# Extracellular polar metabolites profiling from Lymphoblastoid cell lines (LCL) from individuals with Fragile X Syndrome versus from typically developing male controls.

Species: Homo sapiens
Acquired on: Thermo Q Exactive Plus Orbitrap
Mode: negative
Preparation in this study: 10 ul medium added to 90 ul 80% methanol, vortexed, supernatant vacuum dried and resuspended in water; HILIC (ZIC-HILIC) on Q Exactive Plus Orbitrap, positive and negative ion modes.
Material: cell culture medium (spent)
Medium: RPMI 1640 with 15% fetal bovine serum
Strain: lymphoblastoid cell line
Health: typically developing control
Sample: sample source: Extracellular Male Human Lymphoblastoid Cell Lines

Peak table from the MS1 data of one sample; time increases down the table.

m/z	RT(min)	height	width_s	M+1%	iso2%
156.894	0.14	5.1e4	10	-	-
84.044	0.16	5.4e4	6	-	-
146.024	0.21	5.7e4	20	-	-
76.987	0.23	7.4e4	10	-	-
180.041	0.23	7.1e4	13	-	-
85.003	0.23	5.2e4	19	-	-
164.057	0.26	6.5e4	19	-	-
107.060	0.26	6.2e4	19	-	-
131.060	0.26	5.5e4	9	-	-
163.069	0.26	5.3e4	13	-	-
124.058	0.26	5.1e4	54	-	-
116.070	0.26	4.6e4	22	-	-
115.029	0.28	9.8e4	29	-	-
188.082	0.28	6.6e4	28	-	-
192.088	0.28	6.1e4	20	-	-
217.084	0.33	5.2e4	23	-	-
116.024	0.36	3.1e5	70	-	-
94.003	0.36	2.9e5	20	-	-
97.003	0.36	1.3e5	13	-	-
141.029	0.36	9.8e4	32	-	-
153.066	0.36	6.4e4	112	-	-
112.014	0.36	5.7e4	54	-	-
182.056	0.36	5.3e4	15	-	-
99.055	0.36	5.1e4	10	-	-
216.052	0.36	4.8e4	28	-	-
206.068	0.36	4.7e4	26	-	-
107.037	0.38	1.6e5	4	-	-
189.089	0.38	6.9e4	22	-	-
181.051	0.38	6.3e4	31	-	-
215.068	0.38	5.7e4	28	-	-
185.070	0.38	4.7e4	9	-	-
164.115	0.45	6.0e4	45	-	-
84.044	0.45	4.7e4	31	-	-
99.924	0.50	6.4e4	22	-	-
137.054	0.50	5.3e4	9	-	-
136.998	0.62	6.2e4	7	-	-
102.055	0.65	4.8e4	42	-	-
192.088	0.65	4.7e4	10	-	-
215.104	0.67	5.2e4	15	-	-
106.036	0.70	7.7e4	7	-	-
109.003	0.70	6.3e4	18	-	-
96.976	0.72	4.6e4	51	-	-
136.998	0.74	6.7e4	6	-	-
116.070	0.74	4.9e4	22	-	-
76.987	0.77	7.1e4	25	-	-
119.048	0.77	6.1e4	15	-	-
110.071	0.77	5.2e4	10	-	-
107.060	0.77	5.0e4	9	-	-
117.020	0.79	1.7e5	26	-	-
107.036	0.79	1.7e5	6	-	-
188.082	0.79	4.8e4	10	-	-
185.117	0.82	4.6e4	16	-	-
113.023	0.87	4.9e4	18	-	-
117.020	0.89	2.1e5	13	-	-
72.992	0.89	4.7e4	28	-	-
199.098	0.91	6.2e4	31	-	-
215.057	0.91	5.9e4	42	-	-
145.059	0.91	5.6e4	15	-	-
136.998	1.01	5.7e4	7	-	-
174.086	1.01	4.6e4	12	-	-
227.105	1.04	1.4e5	13	-	-
106.036	1.04	1.0e5	7	-	-
119.043	1.04	9.3e4	69	-	-
84.044	1.04	6.2e4	18	-	-
176.093	1.04	6.2e4	22	-	-
109.003	1.04	5.8e4	13	-	-
168.077	1.04	5.6e4	38	-	-
231.088	1.04	5.4e4	4	-	-
192.077	1.04	5.2e4	10	-	-
83.032	1.04	5.0e4	13	-	-
163.050	1.04	4.6e4	7	-	-
117.020	1.08	2.0e5	7	-	-
86.023	1.11	4.2e5	64	-	-
136.998	1.13	6.8e4	9	-	-
76.987	1.13	5.7e4	13	-	-
195.067	1.16	5.3e4	16	-	-
147.055	1.28	7.5e4	25	-	-
190.061	1.28	7.2e4	124	-	-
186.041	1.28	7.0e4	15	-	-
188.939	1.28	6.4e4	83	-	-
180.041	1.28	5.1e4	41	-	-
192.088	1.28	4.8e4	29	-	-
113.023	1.28	4.7e4	12	-	-
143.915	1.28	4.6e4	28	-	-
117.020	1.30	2.4e5	10	-	-
118.003	1.30	9.2e4	111	-	-
146.046	1.30	8.9e4	16	-	-
106.036	1.30	8.3e4	16	-	-
215.068	1.30	7.4e4	51	-	-
139.061	1.30	6.4e4	16	-	-
119.048	1.30	6.0e4	41	-	-
216.052	1.30	5.6e4	38	-	-
199.081	1.30	5.4e4	22	-	-
72.992	1.30	5.1e4	23	-	-
123.038	1.30	4.6e4	17	-	-
93.044	1.33	6.4e4	35	-	-
106.044	1.35	9.3e4	22	-	-
76.987	1.35	7.8e4	10	-	-
136.998	1.35	7.4e4	9	-	-
174.041	1.35	6.7e4	20	-	-
116.070	1.35	6.2e4	60	-	-
176.065	1.35	5.8e4	23	-	-
175.025	1.35	5.3e4	25	-	-
73.016	1.35	5.1e4	10	-	-
85.039	1.35	5.0e4	16	-	-
168.040	1.38	5.5e4	54	-	-
164.057	1.38	4.8e4	9	-	-
109.003	1.42	7.3e4	13	-	-
124.014	1.42	6.5e4	16	-	-
72.008	1.42	5.8e4	23	-	-
110.071	1.42	5.3e4	22	-	-
85.003	1.42	5.2e4	9	-	-
164.115	1.42	5.0e4	41	-	-
188.082	1.42	5.0e4	23	-	-
163.069	1.42	4.9e4	22	-	-
99.055	1.42	4.8e4	12	-	-
114.055	1.42	4.6e4	7	-	-
130.991	1.45	4.7e4	20	-	-
129.045	1.47	5.2e4	19	-	-
208.062	1.47	4.9e4	6	-	-
108.933	1.47	4.7e4	28	-	-
107.037	1.50	1.3e5	6	-	-
151.070	1.50	6.7e4	44	-	-
219.175	1.50	5.7e4	87	-	-
136.998	1.52	7.0e4	10	-	-
117.020	1.64	2.0e5	10	-	-
136.998	1.64	7.7e4	12	-	-
76.987	1.64	6.6e4	9	-	-
72.992	1.64	5.6e4	12	-	-
112.050	1.64	5.5e4	15	-	-
139.061	1.64	5.2e4	9	-	-
146.024	1.64	5.1e4	77	-	-
127.014	1.64	4.8e4	25	-	-
199.081	1.64	4.7e4	6	-	-
109.051	1.64	4.6e4	15	-	-
106.043	1.67	6.9e4	10	-	-
106.043	1.67	6.2e4	7	-	-
175.098	1.67	5.7e4	12	-	-
108.044	1.67	5.1e4	22	-	-
123.044	1.72	5.0e4	16	-	-
215.057	1.72	4.9e4	9	-	-
98.023	1.77	4.6e5	237	-	-
100.998	1.77	9.7e4	12	-	-
106.036	1.77	8.5e4	16	-	-
164.057	1.77	6.6e4	17	-	-
148.070	1.77	6.6e4	22	-	-
121.003	1.77	5.1e4	22	-	-
139.061	1.77	5.1e4	9	-	-
72.008	1.77	5.0e4	9	-	-
76.003	1.79	2.6e5	15	-	-
117.020	1.79	2.2e5	15	-	-
84.019	1.79	9.8e4	12	-	-
76.987	1.79	9.2e4	10	-	-
197.057	1.79	7.6e4	54	-	-
137.071	1.79	7.5e4	17	-	-
219.088	1.79	7.5e4	19	-	-
178.073	1.79	7.3e4	23	-	-
73.016	1.79	7.2e4	10	-	-
231.100	1.79	6.8e4	5	-	-
217.084	1.79	6.7e4	19	-	-
214.109	1.79	6.5e4	76	-	-
137.054	1.79	6.0e4	23	-	-
84.044	1.79	5.9e4	12	-	-
168.040	1.79	5.9e4	17	-	-
199.081	1.79	5.8e4	7	-	-
215.105	1.79	5.8e4	17	-	-
72.992	1.79	5.7e4	10	-	-
155.045	1.79	5.6e4	44	-	-
190.081	1.79	5.1e4	17	-	-
168.077	1.79	5.0e4	13	-	-
194.905	1.81	3.7e5	125	-	-
272.621	1.82	1.3e5	8	-	-
287.143	1.84	4.7e5	8	31	-
134.054	1.84	6.7e4	23	-	-
286.135	1.84	5.5e4	11	57	-
266.621	1.84	5.3e4	7	-	-
96.044	1.84	5.0e4	7	-	-
280.135	1.84	3.2e5	9	25	-
274.125	1.86	4.2e5	8	26	-
272.120	1.86	3.5e5	9	-	-
547.262	1.86	1.1e5	9	26	-
258.104	1.86	8.4e4	7	-	-
332.174	1.86	8.3e4	7	-	-
258.122	1.86	6.5e4	7	-	-
96.976	1.86	5.3e4	15	-	-
220.083	1.86	4.9e4	6	-	-
279.127	1.86	4.8e4	13	-	-
266.120	1.87	2.0e5	8	-	-
410.221	1.87	4.7e4	6	74	-
281.125	1.89	2.0e5	11	28	-
239.148	1.89	9.9e4	6	17	-
106.043	1.89	7.3e4	6	-	-
222.093	1.89	7.1e4	7	-	-
186.066	1.89	6.9e4	4	-	-
109.003	1.89	6.6e4	17	-	-
260.109	1.89	6.2e4	7	-	-
122.054	1.89	6.1e4	42	-	-
115.919	1.89	5.4e4	6	-	-
239.130	1.89	5.2e4	16	-	-
280.117	1.89	6.3e4	10	29	-
